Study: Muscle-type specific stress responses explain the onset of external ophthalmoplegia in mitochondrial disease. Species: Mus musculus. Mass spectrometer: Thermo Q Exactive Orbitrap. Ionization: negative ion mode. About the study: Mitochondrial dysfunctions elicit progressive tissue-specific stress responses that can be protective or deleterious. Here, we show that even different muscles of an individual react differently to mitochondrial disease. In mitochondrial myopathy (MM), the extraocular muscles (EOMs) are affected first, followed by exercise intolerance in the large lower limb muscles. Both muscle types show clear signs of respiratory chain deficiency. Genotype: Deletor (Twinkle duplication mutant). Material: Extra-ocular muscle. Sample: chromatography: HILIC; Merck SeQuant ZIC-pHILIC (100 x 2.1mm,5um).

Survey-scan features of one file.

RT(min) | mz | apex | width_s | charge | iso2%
1.45 | 102.056 | 2.1e5 | 17 | - | -
1.47 | 213.079 | 2.9e5 | 29 | - | -
1.47 | 117.020 | 1.9e5 | 8 | - | -
1.51 | 171.139 | 1.6e5 | 12 | - | -
1.67 | 60.980 | 3.7e6 | 6 | - | -
1.67 | 60.988 | 1.7e6 | 13 | - | -
1.69 | 115.040 | 2.8e5 | 13 | - | -
1.69 | 199.170 | 2.1e5 | 27 | - | -
1.77 | 60.022 | 2.0e5 | 10 | - | -
1.79 | 60.989 | 2.2e6 | 8 | - | -
1.81 | 59.997 | 2.6e5 | 14 | - | -
1.87 | 61.044 | 6.3e5 | 73 | - | -
1.89 | 86.025 | 4.1e5 | 26 | - | -
1.91 | 60.998 | 1.3e6 | 6 | - | -
1.93 | 91.040 | 2.1e5 | 7 | - | -
1.95 | 60.999 | 8.8e5 | 15 | - | -
1.95 | 61.056 | 4.3e5 | 14 | - | -
1.97 | 116.072 | 3.6e5 | 15 | - | -
1.97 | 213.078 | 2.4e5 | 18 | - | -
2.04 | 465.305 | 2.6e6 | 11 | 1 | -
2.04 | 60.990 | 1.9e6 | 19 | - | -
2.08 | 61.006 | 5.7e6 | 14 | - | -
2.08 | 337.312 | 1.6e6 | 16 | - | -
2.08 | 473.283 | 1.5e6 | 14 | - | -
2.10 | 311.295 | 3.4e6 | 12 | 1 | -
2.10 | 255.274 | 1.6e6 | 15 | - | -
2.10 | 121.030 | 6.1e5 | 12 | - | -
2.12 | 297.280 | 2.0e6 | 14 | - | -
2.12 | 325.185 | 1.9e6 | 16 | - | -
2.12 | 255.211 | 1.9e6 | 17 | - | -
2.12 | 339.200 | 1.3e6 | 19 | - | -
2.14 | 297.163 | 1.3e6 | 14 | - | -
2.14 | 311.259 | 1.0e6 | 16 | - | -
2.14 | 309.280 | 1.0e6 | 9 | - | -
2.14 | 77.272 | 8.9e5 | 14 | - | -
2.14 | 70.818 | 8.1e5 | 14 | - | -
2.16 | 327.233 | 3.8e6 | 15 | 1 | -
2.16 | 311.169 | 3.0e6 | 14 | - | -
2.16 | 409.312 | 1.7e6 | 10 | - | -
2.16 | 256.347 | 1.0e6 | 14 | - | -
2.16 | 301.239 | 8.9e5 | 16 | - | -
2.16 | 513.275 | 8.4e5 | 15 | - | -
2.16 | 91.649 | 7.4e5 | 24 | - | -
2.18 | 265.148 | 5.1e6 | 14 | 1 | -
2.18 | 253.218 | 3.9e6 | 13 | - | -
2.18 | 60.980 | 3.4e6 | 6 | - | -
2.18 | 63.809 | 3.1e6 | 13 | - | -
2.18 | 239.129 | 2.5e6 | 7 | - | -
2.18 | 285.243 | 2.2e6 | 10 | - | -
2.18 | 277.181 | 2.0e6 | 13 | - | -
2.18 | 325.275 | 1.9e6 | 12 | - | -
2.18 | 483.442 | 1.7e6 | 12 | - | -
2.18 | 77.272 | 9.7e5 | 13 | - | -
2.18 | 239.060 | 9.6e5 | 16 | - | -
2.18 | 165.041 | 7.3e5 | 6 | - | -
2.20 | 311.223 | 4.0e6 | 9 | 1 | -
2.20 | 295.228 | 2.7e6 | 12 | - | -
2.20 | 309.172 | 2.7e6 | 14 | - | -
2.20 | 304.237 | 2.5e6 | 14 | - | -
2.20 | 283.228 | 2.0e6 | 13 | - | -
2.20 | 275.202 | 1.7e6 | 12 | - | -
2.20 | 283.389 | 1.4e6 | 9 | - | -
2.20 | 327.254 | 1.4e6 | 14 | - | -
2.20 | 277.217 | 1.2e6 | 10 | - | -
2.22 | 641.575 | 2.6e6 | 12 | - | -
2.22 | 267.233 | 2.4e6 | 13 | - | -
2.22 | 341.270 | 1.9e6 | 14 | - | -
2.22 | 333.220 | 1.2e6 | 9 | - | -
2.22 | 256.127 | 1.1e6 | 15 | - | -
2.22 | 297.207 | 9.8e5 | 8 | - | -
2.22 | 567.536 | 7.5e5 | 12 | - | -
2.24 | 236.105 | 4.7e6 | 10 | - | -
2.24 | 221.155 | 3.5e6 | 12 | - | -
2.24 | 388.299 | 2.0e6 | 17 | - | -
2.24 | 213.186 | 1.7e6 | 13 | - | -
2.24 | 130.087 | 6.5e5 | 20 | - | -
2.26 | 315.254 | 4.1e6 | 13 | - | -
2.26 | 255.344 | 4.0e6 | 8 | - | -
2.26 | 199.170 | 3.0e6 | 12 | - | -
2.26 | 241.181 | 2.7e6 | 12 | - | -
2.26 | 243.196 | 2.1e6 | 15 | - | -
2.26 | 283.192 | 2.1e6 | 12 | - | -
2.26 | 220.147 | 1.9e6 | 10 | - | -
2.26 | 371.281 | 1.7e6 | 15 | - | -
2.26 | 257.212 | 1.6e6 | 12 | - | -
2.26 | 329.234 | 1.5e6 | 20 | - | -
2.26 | 297.235 | 1.0e6 | 8 | - | -
2.28 | 329.270 | 4.0e6 | 21 | 1 | -
2.28 | 585.511 | 3.1e6 | 14 | 1 | -
2.28 | 358.305 | 2.7e6 | 20 | - | -
2.28 | 255.197 | 1.6e6 | 12 | - | -
2.28 | 163.124 | 1.3e6 | 13 | - | -
2.28 | 215.165 | 1.3e6 | 16 | - | -
2.28 | 201.150 | 1.3e6 | 8 | - | -
2.28 | 171.139 | 1.2e6 | 16 | - | -
2.28 | 327.218 | 9.1e5 | 20 | - | -
2.30 | 401.291 | 4.2e6 | 26 | 1 | -
2.30 | 313.239 | 3.8e6 | 16 | - | -
2.30 | 390.286 | 2.1e6 | 22 | - | -
2.30 | 193.091 | 1.2e6 | 8 | - | -
2.30 | 194.989 | 8.3e5 | 7 | - | -
2.31 | 418.318 | 4.2e6 | 27 | - | -
2.31 | 336.327 | 3.4e6 | 33 | 1 | -
2.31 | 156.116 | 2.8e6 | 9 | 2 | -
2.31 | 227.165 | 2.0e6 | 9 | - | -
2.31 | 522.284 | 1.5e6 | 14 | - | -
2.31 | 287.223 | 1.2e6 | 14 | - | -
2.31 | 257.176 | 9.3e5 | 15 | - | -
2.31 | 343.249 | 8.5e5 | 9 | - | -
2.31 | 373.296 | 8.1e5 | 13 | - | -
2.31 | 215.129 | 5.9e5 | 34 | - | -
2.33 | 435.251 | 2.8e6 | 15 | 1 | -
2.33 | 213.150 | 2.0e6 | 13 | - | -
2.33 | 253.145 | 1.4e6 | 9 | - | -
2.33 | 280.264 | 1.0e6 | 23 | - | -
2.33 | 278.089 | 9.5e5 | 6 | - | -
2.33 | 427.307 | 7.9e5 | 10 | - | -
2.33 | 261.134 | 5.5e5 | 9 | - | -
2.35 | 217.053 | 2.0e6 | 9 | - | -
2.35 | 255.160 | 1.0e6 | 14 | - | -
2.35 | 229.181 | 9.2e5 | 14 | - | -
2.35 | 241.145 | 8.9e5 | 16 | - | -
2.35 | 479.279 | 5.6e5 | 6 | - | -
2.35 | 155.108 | 4.2e5 | 17 | - | -
2.37 | 299.223 | 1.9e6 | 9 | - | -
2.37 | 149.610 | 8.0e5 | 6 | - | -
2.37 | 257.139 | 7.2e5 | 19 | - | -
2.39 | 149.108 | 3.5e6 | 8 | - | -
2.39 | 199.134 | 2.2e6 | 9 | - | -
2.39 | 373.260 | 1.0e6 | 22 | - | -
2.39 | 178.129 | 6.2e5 | 8 | - | -
2.39 | 185.155 | 4.3e5 | 8 | - | -
2.41 | 243.233 | 9.1e5 | 14 | - | -
2.41 | 173.118 | 9.1e5 | 13 | - | -
2.41 | 285.280 | 8.3e5 | 20 | - | -
2.41 | 164.113 | 6.4e5 | 21 | - | -
2.41 | 225.113 | 6.1e5 | 19 | - | -
2.43 | 201.113 | 2.3e6 | 12 | - | -
2.43 | 227.129 | 1.3e6 | 10 | - | -
2.45 | 524.277 | 1.1e6 | 20 | - | -
2.45 | 461.312 | 7.8e5 | 17 | - | -
2.47 | 194.082 | 5.4e5 | 15 | - | -
2.49 | 142.100 | 3.6e6 | 9 | - | -
2.51 | 143.108 | 4.0e6 | 15 | - | -
2.51 | 185.118 | 2.7e6 | 14 | - | -
2.51 | 285.207 | 1.6e6 | 12 | - | -
2.51 | 165.041 | 9.1e5 | 13 | - | -
2.51 | 275.202 | 4.3e5 | 6 | - | -
2.53 | 61.988 | 2.8e6 | 22 | - | -
2.53 | 242.176 | 2.6e6 | 10 | - | -
2.53 | 478.294 | 1.3e6 | 20 | - | -
2.53 | 86.025 | 6.3e5 | 17 | - | -
2.53 | 482.216 | 3.9e5 | 8 | - | -
2.53 | 59.997 | 3.0e5 | 27 | - | -
2.55 | 452.278 | 6.5e5 | 16 | - | -
2.55 | 315.145 | 6.2e5 | 17 | - | -
2.55 | 515.287 | 6.1e5 | 12 | - | -
2.57 | 60.998 | 2.0e6 | 7 | - | -
2.57 | 60.988 | 1.4e6 | 8 | - | -
2.57 | 129.092 | 1.3e6 | 16 | - | -
2.57 | 255.339 | 8.0e5 | 8 | - | -
2.57 | 260.060 | 7.6e5 | 7 | - | -
2.57 | 249.171 | 6.0e5 | 21 | - | -
2.57 | 87.009 | 4.8e5 | 27 | - | -
2.57 | 141.092 | 4.7e5 | 19 | - | -
2.57 | 163.061 | 4.6e5 | 24 | - | -
2.59 | 91.040 | 6.0e5 | 22 | - | -
2.59 | 135.594 | 4.9e5 | 9 | - | -
2.59 | 405.264 | 3.5e5 | 7 | - | -
2.61 | 514.284 | 2.1e6 | 13 | - | -
2.61 | 213.113 | 7.9e5 | 19 | - | -
2.61 | 60.021 | 2.9e5 | 20 | - | -
2.62 | 286.079 | 1.8e6 | 12 | - | -
2.62 | 175.098 | 7.6e5 | 12 | - | -
2.64 | 135.092 | 3.8e6 | 8 | - | -
2.64 | 187.134 | 1.1e6 | 13 | - | -
2.64 | 317.161 | 6.7e5 | 14 | - | -
2.64 | 197.082 | 5.8e5 | 12 | - | -
2.64 | 255.344 | 4.0e5 | 12 | - | -
2.64 | 72.009 | 3.2e5 | 19 | - | -
2.64 | 139.077 | 3.2e5 | 20 | - | -
2.66 | 171.103 | 4.6e6 | 14 | 1 | -
2.66 | 271.191 | 1.7e6 | 12 | - | -
2.66 | 157.105 | 4.1e5 | 10 | - | -
2.66 | 229.108 | 2.1e5 | 15 | - | -
2.68 | 418.245 | 6.1e5 | 13 | - | -
2.68 | 260.223 | 4.0e5 | 9 | - | -
2.68 | 191.129 | 3.0e5 | 7 | - | -
2.70 | 179.071 | 5.4e6 | 9 | 1 | -
2.70 | 300.182 | 1.4e6 | 9 | - | -
2.70 | 156.013 | 5.6e5 | 16 | - | -
2.72 | 183.103 | 3.1e6 | 15 | 1 | -
2.72 | 149.090 | 3.4e5 | 9 | - | -
2.72 | 619.292 | 2.8e5 | 7 | - | -
2.74 | 195.066 | 4.8e5 | 15 | - | -
2.74 | 169.123 | 4.2e5 | 24 | - | -
2.76 | 115.077 | 4.3e6 | 8 | 1 | -
2.76 | 153.092 | 2.6e5 | 13 | - | -
2.78 | 61.006 | 3.8e6 | 8 | - | -
2.78 | 167.071 | 4.7e5 | 14 | - | -
2.78 | 243.124 | 4.3e5 | 13 | - | -
2.78 | 522.282 | 3.7e5 | 15 | - | -
2.80 | 212.075 | 2.9e6 | 96 | - | -
2.80 | 128.586 | 9.5e5 | 6 | - | -
2.80 | 112.986 | 6.6e5 | 8 | - | -
2.80 | 214.145 | 4.6e5 | 6 | - | -
2.80 | 299.187 | 3.8e5 | 14 | - | -
2.80 | 90.028 | 2.9e5 | 21 | - | -
2.80 | 231.124 | 2.8e5 | 8 | - | -
2.82 | 128.084 | 4.4e6 | 6 | - | -
2.82 | 129.056 | 2.1e6 | 26 | - | -
2.82 | 257.176 | 1.9e6 | 7 | - | -
2.82 | 173.118 | 1.3e6 | 7 | - | -
2.82 | 254.116 | 1.0e6 | 8 | - | -
2.82 | 407.280 | 9.8e5 | 8 | - | -
2.82 | 145.123 | 6.3e5 | 12 | - | -
2.82 | 120.067 | 4.3e5 | 6 | - | -
2.84 | 157.087 | 5.0e6 | 6 | 1 | -
2.84 | 199.098 | 3.3e6 | 17 | 1 | -
2.84 | 181.087 | 2.3e6 | 7 | - | -
2.84 | 187.098 | 1.3e6 | 12 | - | -
2.84 | 101.061 | 1.0e6 | 17 | - | -
2.84 | 237.124 | 8.6e5 | 24 | - | -
2.84 | 150.097 | 8.0e5 | 8 | - | -
2.84 | 273.170 | 6.4e5 | 7 | - | -
2.84 | 80.965 | 5.9e5 | 38 | - | -
2.84 | 301.202 | 5.1e5 | 8 | - | -
2.84 | 232.192 | 5.1e5 | 7 | - | -
2.84 | 217.108 | 5.0e5 | 13 | - | -
2.84 | 285.171 | 4.8e5 | 8 | - | -
2.84 | 155.071 | 3.8e5 | 14 | - | -
2.84 | 159.066 | 3.6e5 | 20 | - | -
2.84 | 135.045 | 2.8e5 | 8 | - | -
2.86 | 121.077 | 5.0e6 | 5 | - | -
2.86 | 143.071 | 4.1e6 | 6 | - | -
2.86 | 185.082 | 3.5e6 | 5 | 1 | -
2.86 | 190.145 | 3.4e6 | 7 | 1 | -
2.86 | 243.160 | 3.3e6 | 6 | - | -
2.86 | 151.040 | 3.1e6 | 9 | - | -
2.86 | 171.066 | 3.0e6 | 6 | - | -
2.86 | 169.087 | 2.9e6 | 6 | - | -
2.86 | 131.071 | 1.9e6 | 6 | - | -
2.86 | 229.145 | 1.7e6 | 6 | - | -
2.86 | 159.103 | 1.7e6 | 7 | - | -
2.86 | 114.069 | 1.4e6 | 5 | - | -
2.86 | 161.118 | 1.1e6 | 6 | - | -
2.86 | 287.186 | 8.6e5 | 5 | - | -
2.86 | 143.090 | 8.0e5 | 7 | - | -
2.86 | 127.077 | 6.8e5 | 8 | - | -
2.86 | 173.082 | 6.8e5 | 7 | - | -
2.86 | 215.092 | 6.4e5 | 23 | - | -
2.86 | 201.077 | 6.4e5 | 7 | - | -
2.86 | 121.578 | 6.0e5 | 6 | - | -
2.86 | 172.991 | 5.7e5 | 12 | - | -
2.86 | 178.051 | 5.3e5 | 7 | - | -
2.86 | 168.030 | 5.3e5 | 13 | - | -
2.86 | 213.078 | 5.0e5 | 30 | - | -
2.86 | 203.092 | 4.2e5 | 21 | - | -
2.86 | 245.150 | 4.1e5 | 5 | - | -
2.86 | 259.155 | 3.7e5 | 7 | - | -
2.86 | 99.009 | 2.6e5 | 10 | - | -
2.88 | 60.981 | 4.7e6 | 6 | - | -
2.88 | 264.137 | 1.4e6 | 5 | - | -
2.88 | 145.087 | 1.2e6 | 13 | - | -
2.88 | 103.040 | 5.8e5 | 6 | - | -
2.90 | 157.051 | 4.0e5 | 8 | - | -
2.90 | 136.017 | 2.5e5 | 8 | - | -
2.91 | 117.056 | 8.3e5 | 6 | - | -
2.91 | 214.071 | 1.5e5 | 14 | - | -
2.93 | 116.072 | 3.5e5 | 42 | - | -
2.97 | 182.979 | 1.3e6 | 42 | - | -
2.97 | 101.025 | 2.3e5 | 27 | - | -
3.01 | 57.034 | 4.2e5 | 41 | - | -
3.01 | 169.098 | 3.8e5 | 34 | - | -
3.03 | 85.030 | 4.9e5 | 27 | - | -
3.03 | 90.972 | 2.9e5 | 27 | - | -
3.07 | 179.012 | 9.9e5 | 43 | - | -
3.07 | 96.970 | 3.3e5 | 35 | - | -
3.07 | 59.997 | 2.0e5 | 15 | - | -
3.09 | 149.001 | 4.3e6 | 28 | - | -
3.11 | 60.997 | 1.9e6 | 5 | - | -
3.13 | 166.054 | 1.5e6 | 49 | - | -
3.19 | 62.013 | 2.5e5 | 13 | - | -
3.22 | 60.988 | 2.2e6 | 17 | - | -
3.22 | 218.103 | 9.0e5 | 13 | - | -
3.22 | 72.009 | 1.9e5 | 8 | - | -
3.24 | 281.248 | 2.0e5 | 16 | - | -
3.26 | 115.040 | 4.7e5 | 48 | - | -
3.32 | 150.004 | 2.4e5 | 10 | - | -
3.32 | 135.092 | 2.3e5 | 13 | - | -
3.34 | 271.191 | 2.2e5 | 9 | - | -
3.34 | 133.087 | 1.8e5 | 7 | - | -
3.36 | 100.986 | 1.6e5 | 15 | - | -
3.40 | 188.986 | 1.5e6 | 23 | - | -
3.42 | 102.056 | 3.0e5 | 41 | - | -
3.44 | 61.005 | 5.2e6 | 5 | - | -
3.44 | 75.007 | 8.1e5 | 10 | - | -
3.46 | 103.075 | 2.9e5 | 10 | - | -
3.48 | 143.108 | 6.5e5 | 80 | - | -
3.50 | 101.025 | 2.4e5 | 10 | - | -
3.50 | 255.226 | 2.4e5 | 10 | - | -
3.52 | 357.301 | 2.4e5 | 27 | - | -
3.53 | 60.991 | 2.6e6 | 6 | - | -
3.57 | 61.005 | 4.3e6 | 5 | - | -
3.57 | 149.001 | 4.1e6 | 10 | 1 | -
3.57 | 185.082 | 7.1e5 | 15 | - | -
3.59 | 60.998 | 1.5e6 | 8 | - | -
3.59 | 100.041 | 1.6e5 | 12 | - | -
3.61 | 59.985 | 8.1e5 | 43 | - | -
3.61 | 210.044 | 2.4e5 | 12 | - | -
3.63 | 60.981 | 4.6e6 | 5 | - | -
3.63 | 60.979 | 7.3e5 | 7 | - | -
3.63 | 96.970 | 2.1e5 | 15 | - | -
3.65 | 114.056 | 1.5e5 | 16 | - | -
3.67 | 84.009 | 7.5e5 | 33 | - | -
3.67 | 98.025 | 2.3e5 | 13 | - | -
3.67 | 183.103 | 1.9e5 | 15 | - | -
3.67 | 91.649 | 1.3e5 | 13 | - | -
3.69 | 165.041 | 3.2e5 | 29 | - | -
3.71 | 89.061 | 1.8e6 | 45 | - | -
3.73 | 72.009 | 2.4e5 | 43 | - | -
3.75 | 201.113 | 2.1e5 | 21 | - | -
3.77 | 61.006 | 4.8e6 | 7 | - | -
3.77 | 60.981 | 1.3e6 | 6 | - | -
3.77 | 87.045 | 9.0e5 | 30 | - | -
3.77 | 171.139 | 2.7e5 | 13 | - | -
3.77 | 228.205 | 2.2e5 | 21 | - | -
3.77 | 293.176 | 1.6e5 | 16 | - | -
3.79 | 62.997 | 5.2e6 | 3 | - | -
3.79 | 103.077 | 4.6e6 | 16 | - | -
3.79 | 60.980 | 1.7e6 | 6 | - | -
3.83 | 75.015 | 3.3e5 | 9 | - | -
3.84 | 60.980 | 4.9e6 | 12 | - | -
3.84 | 171.103 | 2.2e5 | 5 | - | -
3.84 | 145.087 | 2.1e5 | 14 | - | -
3.86 | 103.999 | 1.6e5 | 13 | - | -
3.88 | 75.017 | 2.2e5 | 10 | - | -
3.90 | 210.044 | 1.5e5 | 8 | - | -
3.92 | 129.092 | 2.8e5 | 40 | - | -
3.92 | 90.028 | 1.6e5 | 8 | - | -
3.94 | 121.041 | 2.8e6 | 28 | - | -
3.94 | 60.991 | 2.2e6 | 5 | - | -
3.98 | 93.035 | 2.0e5 | 16 | - | -
4.00 | 239.060 | 2.8e5 | 36 | - | -
4.00 | 265.148 | 2.4e5 | 31 | - | -
4.02 | 60.988 | 1.5e6 | 17 | - | -
4.06 | 76.014 | 1.6e5 | 12 | - | -
4.08 | 91.022 | 2.6e6 | 15 | - | -
4.10 | 178.018 | 8.6e5 | 10 | - | -
4.10 | 239.140 | 2.2e5 | 38 | - | -
4.12 | 241.073 | 6.0e5 | 15 | - | -
4.12 | 168.964 | 4.3e5 | 12 | - | -
4.12 | 154.087 | 3.3e5 | 20 | - | -
4.14 | 237.125 | 2.1e6 | 9 | 1 | -
4.14 | 185.082 | 1.4e6 | 7 | - | -
4.14 | 135.092 | 9.2e5 | 5 | - | -
4.14 | 149.090 | 7.8e5 | 5 | - | -
4.14 | 114.937 | 3.5e5 | 9 | - | -
4.16 | 143.071 | 5.3e6 | 5 | - | -
4.16 | 243.160 | 4.8e6 | 6 | 1 | -
4.16 | 126.936 | 4.7e6 | 3 | - | -
4.16 | 128.084 | 4.4e6 | 5 | - | -
4.16 | 171.067 | 4.4e6 | 5 | - | -
4.16 | 178.051 | 3.8e6 | 5 | - | -
4.16 | 174.023 | 3.8e6 | 6 | 1 | -
4.16 | 157.051 | 3.4e6 | 6 | - | -
4.16 | 128.933 | 2.8e6 | 5 | - | -
4.16 | 145.087 | 2.1e6 | 6 | - | -
4.16 | 143.090 | 2.0e6 | 6 | - | -
4.16 | 159.103 | 2.0e6 | 5 | - | -
4.16 | 151.040 | 1.8e6 | 5 | - | -
4.16 | 87.045 | 1.8e6 | 6 | - | -
4.16 | 257.176 | 1.6e6 | 6 | - | -
4.16 | 188.072 | 1.5e6 | 6 | - | -
4.16 | 186.114 | 1.4e6 | 6 | - | -
4.16 | 121.578 | 1.4e6 | 6 | - | -
4.16 | 99.009 | 1.4e6 | 5 | - | -
4.16 | 124.992 | 1.4e6 | 6 | - | -
4.16 | 127.077 | 1.3e6 | 5 | - | -
4.16 | 150.098 | 1.3e6 | 6 | - | -
4.16 | 190.055 | 1.3e6 | 3 | - | -
4.16 | 208.075 | 1.3e6 | 5 | - | -
4.16 | 113.061 | 1.2e6 | 6 | - | -
4.16 | 407.281 | 1.2e6 | 6 | - | -
4.16 | 187.098 | 1.0e6 | 6 | - | -
4.16 | 188.003 | 9.5e5 | 5 | - | -
4.16 | 136.082 | 9.4e5 | 7 | - | -
4.16 | 142.082 | 8.9e5 | 5 | - | -
4.16 | 201.113 | 8.9e5 | 6 | - | -
4.16 | 128.586 | 8.9e5 | 5 | - | -
4.16 | 77.040 | 8.7e5 | 5 | - | -
4.16 | 145.051 | 8.7e5 | 6 | - | -
4.16 | 233.103 | 8.4e5 | 5 | - | -
4.16 | 176.039 | 8.4e5 | 5 | - | -
4.16 | 287.187 | 8.4e5 | 3 | - | -
4.16 | 159.066 | 8.4e5 | 6 | - | -
4.16 | 203.093 | 8.3e5 | 6 | - | -
4.16 | 199.098 | 8.3e5 | 6 | - | -
4.16 | 273.171 | 8.2e5 | 6 | - | -
4.16 | 183.103 | 7.8e5 | 5 | - | -
